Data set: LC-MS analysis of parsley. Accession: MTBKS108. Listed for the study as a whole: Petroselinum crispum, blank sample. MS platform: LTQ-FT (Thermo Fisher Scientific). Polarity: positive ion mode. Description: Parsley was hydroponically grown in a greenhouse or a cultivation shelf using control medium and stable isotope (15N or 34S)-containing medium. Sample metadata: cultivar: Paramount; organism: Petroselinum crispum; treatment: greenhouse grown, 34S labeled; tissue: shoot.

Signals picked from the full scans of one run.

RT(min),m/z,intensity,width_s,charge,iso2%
34.16,235.097,1.5e4,13,-,-
34.22,380.191,4.3e4,43,-,-
34.22,348.202,3.1e4,18,-,-
34.22,667.852,2.5e4,18,-,-
34.27,318.155,2.0e5,21,1,-
34.27,575.198,2.7e4,22,-,-
34.27,610.233,1.6e4,15,-,-
34.35,637.263,1.1e5,15,-,-
34.35,505.218,8.6e4,16,-,-
34.35,634.272,2.5e4,19,-,-
34.35,540.228,2.4e4,19,-,-
34.35,311.132,1.9e4,20,-,-
34.35,292.158,1.8e4,15,-,-
34.41,368.192,4.2e4,23,-,-
34.47,773.213,1.1e5,15,1,-
34.47,567.256,6.0e4,18,1,-
34.47,553.275,3.7e4,26,1,-
34.47,449.106,3.6e4,15,1,-
34.47,551.260,3.0e4,18,-,-
34.47,520.261,2.9e4,23,-,-
34.47,500.175,1.7e4,30,-,-
34.54,585.265,1.9e5,17,-,-
34.54,637.220,9.8e4,17,-,-
34.54,623.208,4.6e4,17,1,-
34.54,368.228,2.7e4,17,-,-
34.60,687.334,1.9e5,14,-,-
34.60,398.202,1.4e5,17,1,-
34.60,295.102,2.9e4,14,-,-
34.60,342.176,2.2e4,14,-,-
34.64,580.318,1.0e5,17,1,-
34.64,500.270,7.7e4,21,1,-
34.64,450.161,6.9e4,21,-,-
34.64,817.265,4.4e4,13,1,-
34.64,404.138,2.6e4,17,-,-
34.64,608.346,2.2e4,13,-,-
34.70,529.249,1.4e5,18,1,-
34.70,433.171,1.1e5,22,1,-
34.70,489.136,6.2e4,17,-,-
34.70,546.276,5.1e4,18,-,-
34.70,397.149,4.9e4,22,-,-
34.70,901.350,4.5e4,13,-,-
34.70,473.162,4.3e4,17,-,-
34.70,249.060,2.8e4,22,-,-
34.70,402.142,1.9e4,13,-,-
34.75,436.145,3.8e4,21,-,-
34.75,476.176,3.5e4,18,-,-
34.75,419.116,2.3e4,26,-,-
34.82,406.134,5.1e4,30,-,-
34.82,337.150,2.8e4,19,-,-
34.82,354.176,2.1e4,19,-,-
34.82,339.166,1.8e4,20,-,-
34.82,427.216,1.7e4,20,-,-
34.89,437.200,2.0e5,23,1,-
34.89,253.165,1.5e5,16,-,-
34.89,496.204,1.2e5,20,-,-
34.89,1076.346,8.1e4,12,1,-
34.89,546.065,5.4e4,18,-,-
34.89,462.233,4.5e4,16,-,-
34.89,389.107,4.0e4,36,-,-
34.89,481.227,3.0e4,23,-,-
34.89,651.242,2.6e4,24,-,-
34.89,400.181,2.3e4,36,-,-
34.89,265.143,2.1e4,15,-,-
34.89,446.260,2.0e4,16,-,-
34.89,445.208,1.8e4,24,-,-
34.96,374.238,1.7e5,18,1,-
34.96,300.202,1.2e5,22,-,-
34.96,558.240,7.5e4,20,-,-
34.96,942.342,6.6e4,15,-,-
34.96,361.149,6.2e4,20,-,-
34.96,283.175,4.0e4,20,-,-
34.96,357.211,3.7e4,11,-,-
34.96,328.233,3.1e4,20,-,-
34.96,402.270,2.8e4,16,-,-
35.03,946.200,4.7e4,18,1,-
35.03,341.124,1.7e4,18,-,-
35.08,506.187,1.9e5,25,1,-
35.08,321.082,1.9e5,21,1,-
35.08,785.234,1.5e5,18,1,-
35.08,447.149,1.2e5,25,1,-
35.08,677.178,9.3e4,18,1,-
35.08,485.105,6.5e4,25,-,-
35.08,984.318,4.8e4,20,-,-
35.08,429.140,4.7e4,18,-,-
35.08,469.131,4.1e4,22,-,-
35.08,492.206,3.6e4,21,-,-
35.08,369.164,3.4e4,20,-,-
35.08,419.192,3.3e4,17,-,-
35.08,683.273,2.9e4,27,-,-
35.08,609.204,2.7e4,21,-,-
35.08,545.124,1.5e4,17,-,-
35.12,832.344,1.1e5,24,1,-
35.12,900.373,9.5e4,14,1,-
35.12,485.238,7.5e4,17,-,-
35.12,538.286,3.9e4,13,-,-
35.12,503.248,2.6e4,10,-,-
35.12,883.344,2.4e4,10,-,-
35.12,295.102,1.9e4,32,-,-
35.16,471.243,3.0e4,16,-,-
35.16,458.224,2.6e4,32,-,-
35.16,797.345,2.4e4,13,-,-
35.16,424.254,2.1e4,20,-,-
35.20,812.355,1.9e5,13,1,-
35.20,394.244,1.3e5,13,-,-
35.20,610.328,6.2e4,17,-,-
35.20,480.207,5.4e4,14,-,-
35.20,430.192,4.2e4,23,-,-
35.20,627.146,3.4e4,14,-,-
35.20,368.231,3.2e4,32,-,-
35.20,375.092,3.0e4,23,-,-
35.20,420.150,2.4e4,20,-,-
35.24,714.392,1.3e5,12,1,-
35.24,661.343,8.7e4,12,-,-
35.24,331.175,7.4e4,18,-,-
35.24,507.212,4.4e4,12,-,-
35.24,538.175,4.3e4,24,-,-
35.24,704.297,4.0e4,20,-,-
35.24,624.342,3.6e4,12,-,-
35.24,313.164,3.4e4,18,-,-
35.24,403.197,2.8e4,30,-,-
35.24,387.142,2.7e4,12,-,-
35.24,463.217,1.6e4,10,-,-
35.29,803.224,2.0e5,16,1,-
35.29,483.208,1.2e5,20,1,-
35.29,415.160,1.1e5,20,-,-
35.29,522.218,7.1e4,20,-,-
35.29,374.202,4.4e4,21,-,-
35.29,501.162,2.4e4,30,-,-
35.29,665.228,1.7e4,15,-,-
35.29,428.213,1.7e4,31,-,-
35.29,397.149,1.7e4,20,-,-
35.36,533.281,1.7e5,15,1,-
35.36,436.181,1.7e5,17,-,-
35.36,512.269,1.2e5,18,1,-
35.36,364.160,7.9e4,17,-,-
35.36,555.263,6.0e4,15,-,-
35.36,495.243,5.6e4,15,1,-
35.36,422.237,4.4e4,17,-,-
35.36,371.228,4.2e4,15,-,-
35.36,500.236,3.7e4,28,-,-
35.36,682.256,2.9e4,17,-,-
35.36,663.212,1.8e4,27,-,-
35.42,331.102,6.4e4,23,-,-
35.42,380.192,2.6e4,34,-,-
35.42,372.131,2.0e4,15,-,-
35.48,297.154,1.5e5,20,1,-
35.48,335.110,8.5e4,24,-,-
35.48,416.249,2.5e4,16,-,-
35.54,388.218,6.9e4,20,-,-
35.54,485.259,5.3e4,16,-,-
35.54,324.165,4.5e4,24,-,-
35.54,698.251,3.7e4,30,-,-
35.54,366.176,2.8e4,20,-,-
35.54,413.201,2.6e4,16,-,-
35.54,364.197,2.5e4,28,-,-
35.54,326.181,2.1e4,29,-,-
35.62,351.177,1.7e5,20,1,-
35.62,482.258,5.6e4,24,-,-
35.62,527.207,4.6e4,16,-,-
35.62,396.186,4.0e4,25,-,-
35.62,489.254,3.6e4,20,-,-
35.62,405.212,3.1e4,20,-,-
35.62,318.155,2.3e4,16,-,-
35.62,442.228,2.1e4,29,-,-
35.62,339.201,1.7e4,16,-,-
35.69,534.313,6.9e4,20,-,-
35.69,566.247,5.8e4,20,-,-
35.69,531.206,5.4e4,21,-,-
35.69,511.234,3.1e4,17,-,-
35.69,325.114,1.8e4,20,-,-
35.76,353.196,1.5e5,17,-,-
35.76,439.199,5.1e4,17,-,-
35.76,427.217,5.0e4,20,-,-
35.76,591.243,3.4e4,12,-,-
35.76,360.129,3.0e4,23,-,-
35.76,706.327,2.8e4,17,-,-
35.76,301.092,2.7e4,23,-,-
35.76,371.207,2.6e4,16,-,-
35.76,345.153,2.2e4,29,-,-
35.76,548.254,2.1e4,20,-,-
35.82,325.149,1.4e5,19,-,-
35.82,642.260,1.3e5,20,1,-
35.82,736.229,1.1e5,19,1,-
35.82,649.293,1.0e5,16,-,-
35.82,346.149,2.5e4,21,-,-
35.82,339.047,2.0e4,23,-,-
35.82,381.057,1.9e4,38,-,-
35.82,457.161,1.6e4,16,-,-
35.90,624.344,6.2e4,19,-,-
35.90,444.171,3.9e4,16,-,-
35.90,564.287,3.9e4,19,-,-
35.90,514.249,2.9e4,16,-,-
35.90,582.239,2.9e4,12,-,-
35.90,295.102,2.3e4,21,-,-
35.90,384.187,1.6e4,17,-,-
35.96,542.245,3.9e4,20,-,-
35.96,684.270,3.2e4,12,-,-
35.96,507.206,3.2e4,20,-,-
35.96,667.248,3.2e4,12,-,-
35.96,568.223,2.6e4,41,-,-
35.96,370.206,2.6e4,20,-,-
35.96,400.253,2.3e4,16,-,-
35.96,471.241,2.1e4,42,-,-
35.96,367.160,2.0e4,16,-,-
36.01,265.092,1.7e5,29,1,-
36.01,854.255,1.3e5,21,1,-
36.01,454.228,1.1e5,21,-,-
36.01,433.113,4.4e4,16,-,-
36.01,437.201,3.2e4,21,-,-
36.01,488.271,2.8e4,16,-,-
36.01,478.179,2.6e4,16,-,-
36.01,397.134,2.6e4,20,-,-
36.01,529.176,1.9e4,12,-,-
36.01,362.143,1.7e4,12,-,-
36.01,498.252,1.7e4,52,-,-
36.01,466.193,1.6e4,12,-,-
36.04,485.258,7.6e4,8,-,-
36.04,356.192,2.4e4,20,-,-
36.04,519.169,2.2e4,12,-,-
36.04,452.212,2.1e4,63,-,-
36.04,534.278,1.7e4,13,-,-
36.04,518.036,1.7e4,28,-,-
36.09,444.207,1.7e5,29,1,-
36.09,558.240,9.9e4,17,1,-
36.09,467.154,9.9e4,20,-,-
36.09,387.092,6.5e4,20,-,-
36.09,382.171,6.5e4,20,1,-
36.09,361.149,5.7e4,20,-,-
36.09,339.092,5.7e4,48,-,-
36.09,379.160,4.6e4,17,-,-
36.09,300.202,4.6e4,17,-,-
36.09,328.160,3.8e4,20,-,-
36.09,328.233,2.0e4,14,-,-
36.09,410.202,1.5e4,17,-,-
36.17,433.170,3.1e4,20,-,-
36.17,484.179,3.0e4,17,-,-
36.17,387.128,1.8e4,17,-,-
36.17,620.254,1.8e4,20,-,-
36.17,425.093,1.7e4,23,-,-
36.17,392.288,1.7e4,213,-,-
36.24,442.144,1.1e5,21,1,-
36.24,580.187,1.0e5,24,1,-
36.24,440.148,6.3e4,21,-,-
36.24,369.164,2.7e4,15,-,-
36.24,406.170,2.6e4,15,-,-
36.24,479.211,1.9e4,24,-,-
36.30,367.133,6.5e4,21,-,-
36.30,427.159,6.5e4,14,-,-
36.30,362.123,5.6e4,14,1,-
36.30,382.207,5.0e4,17,-,-
36.30,484.240,4.1e4,60,-,-
36.30,365.137,3.2e4,21,-,-
36.30,359.134,2.0e4,17,-,-
36.34,399.165,2.0e5,16,1,-
36.34,434.202,1.6e5,20,1,-
36.34,439.217,9.5e4,22,-,-
36.34,524.234,6.9e4,38,-,-
36.34,456.243,6.5e4,17,-,-
36.34,803.224,4.8e4,17,-,-
36.34,743.205,4.3e4,12,-,-
36.34,659.311,3.8e4,17,-,-
36.34,713.154,3.5e4,21,-,-
36.34,457.111,3.1e4,28,-,-
36.34,426.233,3.1e4,25,-,-
36.34,307.176,2.0e4,18,-,-
36.40,824.374,3.3e4,12,-,-
36.45,401.238,5.2e4,20,-,-
36.45,450.197,4.3e4,35,-,-
36.45,446.295,3.6e4,17,-,-
36.45,403.159,2.1e4,18,-,-
36.50,481.225,1.5e5,17,1,-
36.50,295.102,9.6e4,17,-,-
36.50,440.214,3.8e4,14,-,-
36.50,589.270,3.4e4,11,-,-
36.50,295.139,3.4e4,14,-,-
36.50,644.312,3.3e4,18,-,-
36.50,304.139,3.2e4,20,-,-
36.50,419.132,3.2e4,17,-,-
36.50,507.209,3.0e4,28,-,-
36.50,513.218,2.9e4,12,-,-
36.50,298.194,2.7e4,12,-,-
36.50,405.213,2.7e4,18,-,-
36.54,502.250,1.7e5,18,1,-
36.54,577.307,1.0e5,14,-,-
36.54,541.275,9.5e4,11,-,-
36.54,622.364,9.4e4,14,-,-
36.54,615.264,6.7e4,18,-,-
36.54,381.176,6.5e4,21,-,-
36.54,619.345,5.3e4,15,-,-
36.54,363.165,3.5e4,21,-,-
36.54,465.233,3.5e4,14,-,-
36.54,415.254,2.1e4,11,-,-
36.54,434.087,1.9e4,14,-,-
36.54,520.299,1.7e4,15,-,-
36.59,496.239,1.0e5,28,-,-
36.59,356.191,3.5e4,16,-,-
36.59,432.149,3.1e4,18,-,-
36.59,487.229,2.8e4,14,-,-
36.59,339.166,2.5e4,13,-,-
36.59,347.170,2.4e4,36,-,-
36.64,365.157,1.2e5,21,-,-
36.64,499.265,5.4e4,9,1,-
36.64,455.237,4.5e4,19,-,-
36.64,487.301,4.0e4,13,-,-
36.64,366.212,3.9e4,21,-,-
36.64,161.107,3.8e4,19,-,-
36.64,349.184,3.7e4,21,-,-
36.64,353.216,3.2e4,19,-,-
36.64,380.192,1.9e4,27,-,-
36.70,471.245,3.1e4,18,-,-
36.70,589.187,2.8e4,13,-,-
36.70,525.256,1.8e4,22,-,-
36.70,343.101,1.5e4,16,-,-
36.76,523.202,1.2e5,20,-,-
36.76,506.188,5.7e4,52,-,-
36.85,476.177,1.4e5,25,-,-
36.85,804.332,1.4e5,14,-,-
36.85,389.217,6.0e4,21,-,-
36.85,491.213,3.1e4,27,-,-
36.85,454.229,2.2e4,54,-,-
36.93,541.228,1.4e5,15,1,-
36.93,483.225,1.1e5,20,-,-
36.93,707.276,9.7e4,12,-,-
36.93,802.278,9.0e4,18,-,-
36.93,521.259,8.0e4,20,-,-
36.93,724.302,7.4e4,27,-,-
36.93,418.228,6.2e4,23,-,-
36.93,474.217,4.9e4,28,-,-
36.93,509.222,4.4e4,23,-,-
36.93,219.122,3.7e4,18,-,-
36.93,852.349,3.1e4,15,-,-
36.93,459.150,2.6e4,27,-,-
36.93,519.244,2.4e4,25,-,-
36.93,379.160,2.1e4,14,-,-
36.93,389.145,2.1e4,18,-,-
36.93,400.217,2.0e4,18,-,-
36.93,346.081,1.9e4,18,-,-
37.00,653.208,7.2e4,18,-,-
37.00,309.097,5.6e4,22,-,-
37.00,432.243,5.0e4,18,-,-
37.00,462.197,4.9e4,22,-,-
37.00,165.054,4.8e4,18,-,-
37.00,1033.226,4.4e4,13,-,-
37.00,206.081,3.2e4,22,-,-
37.00,361.149,3.0e4,27,-,-
37.00,344.172,1.6e4,17,-,-
37.06,327.107,1.6e5,22,1,-
37.06,372.165,1.0e5,22,-,-
37.06,365.063,8.4e4,26,-,-
37.06,815.259,8.0e4,18,-,-
37.06,828.349,7.5e4,17,-,-
37.06,788.298,7.4e4,17,-,-
37.06,707.126,5.5e4,22,-,-
37.06,578.340,4.9e4,13,-,-
37.06,608.311,4.4e4,18,-,-
37.06,349.088,3.7e4,22,-,-
37.06,1032.221,3.3e4,13,-,-
37.06,571.236,3.3e4,13,-,-
37.06,388.162,2.7e4,17,-,-
37.06,471.151,1.5e4,61,-,-
37.10,502.249,1.8e5,30,-,-
37.10,549.255,2.2e4,35,-,-
37.15,347.170,6.1e4,17,-,-
37.15,371.207,5.9e4,15,-,-
37.21,733.281,4.2e4,18,-,-
37.21,382.207,3.7e4,28,-,-
37.21,424.254,3.2e4,16,-,-
37.21,464.210,2.6e4,15,-,-
37.21,449.165,2.3e4,19,-,-
37.29,773.214,7.4e4,23,1,-
37.29,363.163,7.1e4,23,-,-
37.29,312.166,5.5e4,19,-,-
37.29,325.139,5.0e4,16,-,-
37.29,426.234,2.3e4,16,-,-
37.29,500.239,2.3e4,18,-,-
37.35,838.384,1.7e5,15,-,-
37.35,516.226,7.9e4,16,-,-
37.35,439.217,6.5e4,19,-,-
37.35,860.219,4.0e4,15,-,-
37.35,496.240,2.4e4,23,-,-
37.35,424.217,2.0e4,16,-,-
37.35,198.185,1.7e4,152,-,-
37.35,425.093,1.7e4,46,-,-
37.42,498.254,7.6e4,19,-,-
37.42,727.207,7.3e4,15,-,-
37.42,456.244,3.2e4,52,-,-
37.42,380.191,2.7e4,38,-,-
37.42,357.118,2.2e4,23,-,-
37.48,526.253,5.0e4,26,-,-
37.48,408.160,2.3e4,29,-,-
37.48,426.196,1.8e4,19,-,-
37.53,452.214,6.9e4,31,1,-
37.53,465.234,6.8e4,18,-,-
37.53,526.197,4.3e4,38,-,-
37.60,550.213,1.9e5,21,1,-
37.60,533.187,1.3e5,21,1,-
37.60,621.333,8.3e4,14,-,-
37.60,659.288,7.1e4,14,-,-
37.60,666.392,6.2e4,14,-,-
37.60,377.145,4.9e4,21,-,-
